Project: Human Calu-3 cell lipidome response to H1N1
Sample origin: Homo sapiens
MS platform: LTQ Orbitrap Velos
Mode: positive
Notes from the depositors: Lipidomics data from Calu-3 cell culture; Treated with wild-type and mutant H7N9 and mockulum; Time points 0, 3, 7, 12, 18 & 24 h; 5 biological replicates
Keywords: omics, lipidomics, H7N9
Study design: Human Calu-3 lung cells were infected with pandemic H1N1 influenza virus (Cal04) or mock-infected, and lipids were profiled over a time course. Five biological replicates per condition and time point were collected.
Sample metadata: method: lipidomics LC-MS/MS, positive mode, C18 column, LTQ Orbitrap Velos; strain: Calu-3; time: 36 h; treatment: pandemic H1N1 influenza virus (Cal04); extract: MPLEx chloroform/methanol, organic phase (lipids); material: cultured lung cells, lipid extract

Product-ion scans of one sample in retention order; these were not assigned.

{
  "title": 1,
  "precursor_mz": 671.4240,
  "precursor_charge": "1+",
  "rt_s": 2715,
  "productMz": [612.613, 184.022, 653.459, 611.867, 488.578, 482.092, 615.111, 587.901, 484.443, 441.134, 627.521, 655.431, 542.376, 383.373, 445.280, 658.304, 573.464, 499.562, 654.234, 547.367, 635.520, 537.453, 667.264, 264.303, 603.677, 529.394, 281.034, 450.192],
  "ab": [100.0, 90.8, 87.8, 48.4, 29.1, 23.5, 22.9, 22.2, 20.6, 19.6, 19.6, 18.6, 18.3, 16.4, 15.5, 14.4, 12.6, 11.8, 11.6, 11.4, 10.9, 10.7, 10.6, 10.4, 10.1, 9.4, 9.4, 9.3]
}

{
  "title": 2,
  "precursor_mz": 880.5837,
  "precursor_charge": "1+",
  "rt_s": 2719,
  "productMz": [286.935, 556.625, 821.742, 862.779, 848.632, 662.426, 501.355, 660.371, 730.900, 863.740, 836.620, 287.803, 463.268, 538.568, 696.234, 599.395, 673.590, 810.582, 786.224, 233.189, 782.810, 702.539, 795.816, 718.674, 822.590, 608.196, 656.531, 664.481],
  "ab": [100.0, 29.9, 23.7, 12.9, 12.8, 10.1, 8.3, 8.0, 7.0, 6.7, 6.7, 6.6, 6.4, 6.2, 5.4, 5.0, 4.9, 4.8, 4.8, 4.4, 4.4, 4.4, 4.3, 4.2, 4.1, 4.1, 4.0, 4.0]
}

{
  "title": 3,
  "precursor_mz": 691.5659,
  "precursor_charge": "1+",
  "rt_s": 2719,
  "productMz": [184.073, 185.077, 186.077],
  "ab": [100.0, 27.5, 11.9]
}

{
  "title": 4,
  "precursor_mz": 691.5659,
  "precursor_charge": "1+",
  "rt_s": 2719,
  "productMz": [183.982, 185.039, 673.537, 186.052],
  "ab": [100.0, 24.5, 22.9, 11.3]
}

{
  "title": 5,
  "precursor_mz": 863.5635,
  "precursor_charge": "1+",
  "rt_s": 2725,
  "productMz": [845.571, 803.813, 507.372, 283.109, 499.433, 846.590, 603.692, 525.397, 804.870, 581.709, 285.204, 578.447, 735.569, 766.145, 820.441, 261.820, 602.791, 808.759, 539.681, 691.866, 549.905, 608.902, 621.696, 705.829, 577.548, 514.456, 821.479, 818.140],
  "ab": [100.0, 54.1, 40.8, 38.9, 38.1, 36.1, 35.7, 32.3, 31.0, 31.0, 26.6, 25.2, 25.0, 23.3, 23.2, 22.8, 22.7, 22.5, 21.4, 20.0, 19.9, 19.9, 19.9, 19.4, 19.1, 18.9, 18.4, 18.2]
}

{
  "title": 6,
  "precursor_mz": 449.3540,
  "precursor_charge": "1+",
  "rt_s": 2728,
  "productMz": [431.513, 291.124, 290.183, 393.135, 440.717, 432.257, 247.206, 308.143, 141.105, 424.409, 373.385, 309.044, 85.051, 370.994, 342.289, 433.255, 405.335, 318.316, 351.382, 279.042, 346.881, 149.134, 150.056, 365.162, 217.032, 389.310, 317.141],
  "ab": [100.0, 84.3, 63.2, 54.6, 45.4, 27.9, 23.1, 21.6, 21.2, 20.7, 17.4, 15.2, 14.1, 14.0, 12.8, 12.6, 12.1, 11.3, 9.4, 7.9, 7.0, 7.0, 5.3, 4.8, 4.7, 4.3, 3.1]
}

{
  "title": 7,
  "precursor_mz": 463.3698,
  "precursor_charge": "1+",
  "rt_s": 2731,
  "productMz": [290.165, 291.170, 305.124, 304.225, 141.061, 445.379, 351.217, 289.111, 142.097, 156.146, 309.149, 155.153, 295.013, 303.226, 446.196, 323.268, 85.045, 308.195, 183.983, 322.221, 333.095, 307.216, 143.173, 157.140, 183.080, 277.140, 321.307, 287.225],
  "ab": [100.0, 87.3, 84.4, 82.4, 72.1, 67.6, 63.1, 54.6, 53.3, 47.3, 44.2, 40.6, 39.6, 39.3, 27.5, 25.6, 24.3, 24.1, 22.2, 21.4, 20.7, 16.5, 14.4, 13.9, 13.2, 7.0, 6.4, 5.8]
}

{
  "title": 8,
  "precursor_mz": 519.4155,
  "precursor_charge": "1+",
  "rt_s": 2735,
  "productMz": [501.417, 262.300, 448.325, 489.499, 502.309, 461.494, 369.139, 280.097, 184.199, 459.709, 511.063, 378.254, 267.208, 503.275, 385.455, 281.261, 393.395, 166.060, 493.021, 458.378, 478.393, 395.150, 333.242, 426.152, 350.052, 180.908, 124.951, 175.193],
  "ab": [100.0, 30.0, 17.8, 16.5, 16.1, 15.8, 14.3, 11.5, 10.9, 9.8, 9.1, 9.1, 7.5, 6.8, 6.7, 6.2, 6.0, 5.8, 5.7, 4.8, 4.7, 4.6, 4.6, 4.1, 4.0, 3.7, 3.5, 3.5]
}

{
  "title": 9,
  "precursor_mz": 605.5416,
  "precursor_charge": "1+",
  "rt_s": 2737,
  "productMz": [266.269, 265.299, 267.309, 322.277, 531.704, 247.276, 549.714, 135.152, 248.267, 530.555, 196.192, 137.157, 151.165, 587.643, 324.307, 493.350, 164.148, 239.235, 532.710, 541.512, 455.346, 573.488, 235.228, 377.391, 594.278, 578.611, 216.067],
  "ab": [100.0, 84.7, 66.2, 44.4, 13.9, 13.3, 12.7, 11.7, 11.6, 11.3, 8.0, 6.2, 5.3, 5.0, 4.8, 4.8, 4.7, 4.4, 4.2, 4.1, 4.0, 3.7, 3.3, 3.2, 3.1, 3.0, 3.0]
}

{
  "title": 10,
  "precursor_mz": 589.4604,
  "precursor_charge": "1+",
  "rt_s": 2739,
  "productMz": [265.237, 313.381, 251.140, 571.341, 319.287, 572.404, 135.110, 515.737, 339.418, 346.269, 263.207, 529.279, 487.454, 308.247, 516.558, 175.130, 307.261, 137.150, 259.256, 248.091, 399.354, 471.508, 233.204, 191.082, 333.409, 253.150, 321.354, 155.086],
  "ab": [100.0, 61.0, 56.5, 44.0, 31.3, 26.6, 22.5, 19.8, 19.2, 15.9, 15.9, 13.2, 11.9, 11.6, 11.3, 10.3, 10.2, 9.6, 9.6, 9.6, 8.8, 8.5, 7.9, 7.5, 7.3, 7.0, 6.9, 6.7]
}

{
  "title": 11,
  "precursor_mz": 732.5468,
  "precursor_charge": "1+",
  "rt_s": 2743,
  "productMz": [183.953, 184.975, 186.093, 716.174, 306.081, 608.605, 495.278, 529.524, 463.324, 552.607, 714.521],
  "ab": [100.0, 24.0, 18.8, 15.2, 5.0, 5.0, 5.0, 3.6, 3.5, 3.4, 3.2]
}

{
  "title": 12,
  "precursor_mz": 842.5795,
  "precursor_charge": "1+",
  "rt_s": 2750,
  "productMz": [783.439, 784.616, 824.852, 701.416, 744.554, 741.525, 659.384, 657.802, 825.721, 782.681, 812.042, 635.753, 184.008, 742.646, 786.609, 781.785, 449.485, 464.514, 546.278, 585.587, 755.609, 258.018, 586.460, 799.716, 498.229, 544.574, 550.286, 683.512],
  "ab": [100.0, 74.1, 54.8, 41.4, 39.6, 39.0, 38.4, 35.7, 35.0, 34.0, 32.5, 28.8, 25.9, 23.6, 23.5, 21.7, 20.9, 19.2, 18.6, 18.1, 17.9, 17.3, 16.4, 16.3, 15.3, 15.2, 14.8, 14.5]
}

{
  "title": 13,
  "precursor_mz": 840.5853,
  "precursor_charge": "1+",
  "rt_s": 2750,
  "productMz": [823.695, 824.634, 782.464, 584.531, 822.672, 258.076, 811.566, 783.546, 809.618, 743.706, 832.051, 740.545, 766.567, 767.467, 485.166, 361.378, 545.529, 658.525, 474.370, 619.379, 687.583, 641.525, 253.119, 461.349, 575.402, 220.040, 785.479, 361.995],
  "ab": [100.0, 80.7, 47.4, 43.6, 34.4, 33.5, 30.9, 30.6, 28.2, 21.2, 18.8, 18.5, 16.9, 16.6, 15.2, 14.9, 14.7, 14.6, 12.7, 12.6, 12.0, 11.7, 11.4, 11.1, 10.6, 10.5, 10.4, 10.0]
}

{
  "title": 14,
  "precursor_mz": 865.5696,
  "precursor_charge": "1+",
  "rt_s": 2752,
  "productMz": [847.631, 645.551, 785.314, 805.555, 477.196, 508.361, 806.749, 830.648, 811.557, 288.227, 541.569, 295.347, 802.899, 835.381, 527.316, 581.905, 663.373, 791.323, 838.160, 389.036, 605.595, 780.401, 325.115, 497.475, 631.458, 503.206, 788.523, 276.336],
  "ab": [100.0, 25.7, 16.7, 16.4, 16.2, 15.1, 14.4, 11.9, 11.8, 11.6, 10.8, 10.4, 9.8, 9.6, 9.5, 9.2, 8.9, 8.9, 8.4, 8.2, 8.2, 8.0, 7.7, 7.6, 7.0, 6.8, 6.6, 6.4]
}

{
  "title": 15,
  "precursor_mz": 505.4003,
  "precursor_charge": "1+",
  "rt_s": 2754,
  "productMz": [487.572, 488.398, 247.241, 497.427, 351.300, 445.968, 370.264, 355.143, 410.370, 352.202, 271.330, 375.349, 387.332, 473.171, 253.148, 280.911, 283.054, 428.477, 489.258, 429.694, 417.493, 407.392, 379.281, 241.181, 233.143, 444.335, 199.076, 155.183],
  "ab": [100.0, 87.1, 33.8, 27.9, 27.3, 26.0, 23.4, 23.1, 22.4, 21.4, 19.7, 18.5, 18.5, 14.1, 13.9, 13.4, 12.6, 12.6, 12.4, 11.8, 11.8, 11.3, 8.3, 7.2, 7.0, 6.8, 6.8, 6.7]
}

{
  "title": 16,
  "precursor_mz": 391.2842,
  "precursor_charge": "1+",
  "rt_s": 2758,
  "productMz": [373.141, 307.218, 374.152, 253.132, 380.097, 149.098, 123.031, 363.204, 173.122, 325.359, 89.071, 279.169, 265.061, 333.095],
  "ab": [100.0, 40.6, 38.0, 35.3, 29.8, 29.1, 26.3, 21.6, 15.3, 15.3, 14.5, 14.0, 14.0, 9.9]
}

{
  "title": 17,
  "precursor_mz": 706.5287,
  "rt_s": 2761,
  "productMz": [183.964, 184.985, 185.949, 482.481, 689.562],
  "ab": [100.0, 31.6, 16.4, 8.9, 4.5]
}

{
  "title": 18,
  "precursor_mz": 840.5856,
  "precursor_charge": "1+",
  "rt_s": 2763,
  "productMz": [583.479, 782.497, 739.737, 764.543, 823.769, 655.721, 649.038, 184.048, 780.386, 258.080, 346.217, 321.324, 269.177, 613.322, 813.909, 822.691, 781.446, 731.538, 600.445, 721.712, 708.303, 227.286, 265.264, 484.248, 478.516, 703.431, 820.578, 245.138],
  "ab": [100.0, 94.2, 70.9, 68.5, 60.6, 54.4, 52.4, 50.9, 46.7, 45.1, 43.9, 35.8, 35.4, 32.7, 28.4, 25.6, 23.5, 23.0, 20.0, 19.2, 15.0, 15.0, 14.4, 14.0, 12.8, 11.1, 6.3, 4.2]
}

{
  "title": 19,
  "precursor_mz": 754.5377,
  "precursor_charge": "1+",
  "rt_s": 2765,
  "productMz": [184.011, 185.091, 695.420, 694.508],
  "ab": [100.0, 11.4, 4.2, 3.6]
}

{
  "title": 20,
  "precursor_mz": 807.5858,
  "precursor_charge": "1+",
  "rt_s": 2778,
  "productMz": [807.592, 631.797, 757.994, 491.383, 798.976, 709.736, 693.547, 381.334, 736.031, 775.474, 790.301, 464.250, 609.278, 243.161, 447.444, 543.009, 412.151, 537.102, 714.142, 771.797, 558.919],
  "ab": [100.0, 29.3, 26.6, 14.4, 12.7, 12.6, 12.5, 10.4, 8.8, 7.5, 6.3, 5.2, 4.4, 4.1, 4.0, 4.0, 3.6, 2.9, 2.9, 2.6, 2.5]
}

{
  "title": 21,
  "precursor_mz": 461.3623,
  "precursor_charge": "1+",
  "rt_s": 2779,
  "productMz": [289.038, 303.080, 155.117, 141.047, 307.126, 321.220, 99.074, 85.077, 148.942],
  "ab": [100.0, 91.5, 52.5, 43.8, 23.6, 16.8, 15.7, 11.2, 6.3]
}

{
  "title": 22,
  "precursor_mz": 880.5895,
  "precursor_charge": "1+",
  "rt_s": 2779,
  "productMz": [862.933, 538.260, 184.101, 821.698, 620.795, 695.559, 715.981, 619.654, 830.249, 646.680, 608.375, 590.743, 650.464, 863.996, 681.720, 285.020, 215.098, 753.972, 800.354, 542.230, 564.423],
  "ab": [100.0, 58.1, 47.7, 35.3, 29.4, 27.6, 24.6, 22.1, 18.6, 17.6, 17.5, 16.6, 16.5, 15.0, 14.8, 14.7, 14.6, 13.7, 12.9, 12.3, 7.0]
}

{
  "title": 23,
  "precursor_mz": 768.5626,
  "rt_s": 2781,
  "productMz": [183.963, 768.561, 750.638, 709.528, 429.199, 627.679, 530.626, 273.259, 585.308, 477.448, 684.482, 450.330, 606.531, 444.677, 486.206, 339.311, 571.459],
  "ab": [100.0, 83.4, 40.2, 35.4, 16.0, 11.8, 11.5, 11.5, 10.8, 8.9, 7.4, 6.1, 5.7, 4.8, 4.1, 3.2, 3.2]
}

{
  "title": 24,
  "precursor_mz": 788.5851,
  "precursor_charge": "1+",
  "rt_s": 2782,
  "productMz": [770.633, 760.198, 504.321, 184.117, 724.786, 582.189, 744.667, 266.170, 458.254, 476.285, 432.233, 318.988, 210.828, 627.426, 522.409, 732.535, 569.469, 525.437, 710.558],
  "ab": [100.0, 51.8, 50.1, 47.9, 38.5, 36.1, 34.0, 33.7, 25.6, 24.4, 24.1, 23.2, 23.1, 22.7, 20.0, 19.6, 14.1, 12.4, 7.7]
}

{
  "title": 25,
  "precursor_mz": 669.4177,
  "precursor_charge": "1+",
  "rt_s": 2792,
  "productMz": [441.267, 613.287, 626.952, 489.344, 329.258, 538.513, 247.206, 185.184],
  "ab": [100.0, 89.6, 60.0, 39.1, 33.6, 29.9, 15.9, 8.8]
}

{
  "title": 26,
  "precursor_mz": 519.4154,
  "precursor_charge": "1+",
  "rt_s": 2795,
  "productMz": [501.557, 509.905, 285.312, 432.221, 153.113, 348.285, 372.212, 392.085, 325.056, 280.952, 383.202, 417.364, 264.267, 397.367, 168.928, 155.094, 109.947],
  "ab": [100.0, 41.9, 37.4, 31.1, 23.1, 22.2, 19.1, 18.3, 16.3, 15.7, 15.2, 13.7, 10.6, 10.2, 8.6, 8.0, 5.9]
}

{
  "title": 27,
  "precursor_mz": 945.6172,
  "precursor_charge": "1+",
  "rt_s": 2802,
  "productMz": [627.625, 927.702, 319.090, 926.604, 641.217, 363.238, 640.424, 689.540, 703.586, 484.423, 580.329, 605.140, 559.682, 854.691, 525.519, 646.640, 365.321, 468.674, 885.675, 593.427, 601.465, 912.371, 333.265, 628.598, 568.540, 777.791, 913.538, 791.746],
  "ab": [100.0, 60.3, 50.5, 49.4, 38.5, 17.4, 17.0, 14.6, 14.1, 13.4, 13.1, 11.8, 11.3, 11.1, 10.5, 9.8, 9.7, 9.7, 9.0, 8.5, 8.2, 7.4, 7.4, 7.1, 6.7, 6.7, 6.6, 6.6]
}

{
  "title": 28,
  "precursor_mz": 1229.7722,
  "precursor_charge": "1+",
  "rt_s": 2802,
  "productMz": [1212.828, 1026.813, 1211.780, 865.024, 821.930, 775.625, 1200.879, 1178.837, 961.328, 928.894, 629.288, 1137.117, 753.809, 671.443, 881.851, 1169.683, 477.372],
  "ab": [100.0, 60.7, 43.2, 35.2, 32.8, 29.0, 27.0, 25.2, 21.9, 21.7, 19.5, 18.8, 18.2, 17.9, 12.5, 10.8, 8.1]
}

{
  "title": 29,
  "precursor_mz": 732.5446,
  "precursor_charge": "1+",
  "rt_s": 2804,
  "productMz": [184.020, 185.006, 186.046, 456.402, 615.242],
  "ab": [100.0, 28.5, 10.3, 3.2, 3.0]
}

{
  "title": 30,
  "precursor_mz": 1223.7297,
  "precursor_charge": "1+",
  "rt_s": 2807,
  "productMz": [612.429, 611.508, 613.463, 556.417, 500.391, 499.357, 555.430, 557.407, 501.339, 1029.692, 1205.609, 1062.489, 614.197, 955.625, 1171.309, 742.639, 597.535, 1166.024],
  "ab": [100.0, 64.3, 60.0, 43.6, 26.4, 21.4, 19.1, 15.5, 12.0, 11.5, 5.8, 5.2, 5.0, 4.7, 4.5, 4.0, 3.9, 3.1]
}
